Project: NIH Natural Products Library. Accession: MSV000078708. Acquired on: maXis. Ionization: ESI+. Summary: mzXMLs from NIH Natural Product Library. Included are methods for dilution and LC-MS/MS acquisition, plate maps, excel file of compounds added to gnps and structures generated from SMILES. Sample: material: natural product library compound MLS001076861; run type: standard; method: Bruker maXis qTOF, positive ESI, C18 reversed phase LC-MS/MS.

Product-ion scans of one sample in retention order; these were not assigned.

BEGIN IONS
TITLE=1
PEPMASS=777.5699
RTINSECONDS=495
128.957 59
158.967 57
184.905 67
203.148 63
224.062 57
226.948 84
230.855 63
243.941 60
268.964 71
310.165 70
351.236 59
370.249 79
385.246 57
413.270 73
421.917 57
475.247 65
529.280 70
561.973 56
592.182 57
680.430 60
749.377 82
777.573 999
END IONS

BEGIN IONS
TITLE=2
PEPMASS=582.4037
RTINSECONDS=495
129.982 130
158.964 165
172.075 151
179.039 141
228.168 172
231.075 151
242.953 151
244.831 130
266.859 172
273.112 130
282.286 158
292.870 137
309.003 144
311.288 158
446.899 137
452.496 151
477.267 137
528.387 148
551.744 203
580.323 137
580.692 168
582.401 999
END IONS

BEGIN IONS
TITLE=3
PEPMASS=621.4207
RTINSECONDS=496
174.148 242
226.946 207
240.961 189
242.961 550
249.893 189
284.897 211
285.112 176
310.127 255
311.246 194
311.296 365
330.250 264
412.174 216
424.439 255
466.119 180
536.083 189
577.374 194
578.311 194
578.363 216
619.136 273
619.292 304
619.429 220
621.421 999
END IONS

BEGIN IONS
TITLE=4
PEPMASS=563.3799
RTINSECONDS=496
140.180 230
209.062 226
222.059 218
224.879 162
226.951 201
240.962 162
279.151 188
281.292 248
281.353 196
283.276 209
329.238 171
357.143 188
359.226 201
365.135 171
411.282 196
525.203 166
529.825 230
533.634 235
538.925 175
561.325 171
561.387 696
563.378 999
END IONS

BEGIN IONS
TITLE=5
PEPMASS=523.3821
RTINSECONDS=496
184.892 371
185.890 196
211.044 232
225.880 247
233.098 196
270.309 190
295.105 201
298.348 232
320.111 211
338.167 190
357.135 237
385.182 237
451.488 201
481.302 185
484.170 185
493.265 201
518.941 221
520.317 252
521.305 196
521.393 196
521.483 227
523.376 999
END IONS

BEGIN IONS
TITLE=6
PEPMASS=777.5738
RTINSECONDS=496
107.085 68
131.160 56
161.089 56
226.149 72
243.946 72
249.902 63
260.947 65
265.959 63
267.155 57
284.262 59
326.103 60
355.269 63
356.192 68
442.312 65
455.868 74
524.391 63
691.250 61
734.231 68
774.886 67
775.318 59
775.531 82
777.571 999
END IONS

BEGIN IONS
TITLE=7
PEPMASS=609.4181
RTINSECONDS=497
137.021 151
161.102 151
175.040 155
182.899 145
217.128 197
235.828 138
239.085 138
242.957 145
258.143 145
266.846 138
276.164 148
283.265 148
299.067 141
330.343 200
435.308 145
441.232 335
449.330 164
606.372 263
606.423 181
607.445 270
607.904 141
609.413 999
END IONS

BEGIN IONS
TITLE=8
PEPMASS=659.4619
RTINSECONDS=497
116.056 312
158.964 306
163.989 289
223.143 491
226.950 364
234.117 277
251.142 277
269.147 450
335.255 294
351.188 306
417.277 519
443.314 352
465.358 329
547.336 393
577.461 641
584.395 306
599.376 283
599.431 289
600.440 283
656.767 335
657.406 318
659.466 999
END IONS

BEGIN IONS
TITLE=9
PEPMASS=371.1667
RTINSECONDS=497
255.226 280
266.996 312
273.296 312
283.270 248
291.808 368
305.155 288
324.316 280
324.348 248
331.212 376
339.185 264
341.259 256
366.379 320
368.427 791
369.181 336
369.432 999
371.169 392
END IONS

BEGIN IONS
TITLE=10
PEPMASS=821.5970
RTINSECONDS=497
107.971 347
123.118 339
204.105 330
208.918 421
216.913 314
252.872 322
283.273 421
313.120 330
326.801 339
395.137 330
414.278 462
457.790 413
474.254 322
479.314 405
482.267 421
492.359 322
567.336 363
717.501 330
733.675 363
790.443 322
819.073 371
821.592 999
END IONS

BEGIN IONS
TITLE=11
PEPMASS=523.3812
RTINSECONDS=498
139.878 569
183.144 913
184.884 689
186.098 999
200.949 654
225.037 741
242.101 654
252.865 723
252.970 827
257.057 689
260.120 723
281.985 672
295.200 896
299.060 551
336.178 551
337.157 672
353.257 896
356.187 603
370.214 586
430.066 741
465.286 723
506.167 741
END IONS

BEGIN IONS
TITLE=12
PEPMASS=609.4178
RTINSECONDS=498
95.065 116
130.157 111
143.861 142
153.063 133
259.161 104
276.166 133
277.162 111
278.177 123
280.989 104
285.015 150
306.144 109
322.173 104
370.195 109
458.689 106
463.433 169
529.495 118
545.349 130
571.853 118
606.430 152
606.899 111
607.422 188
609.417 999
END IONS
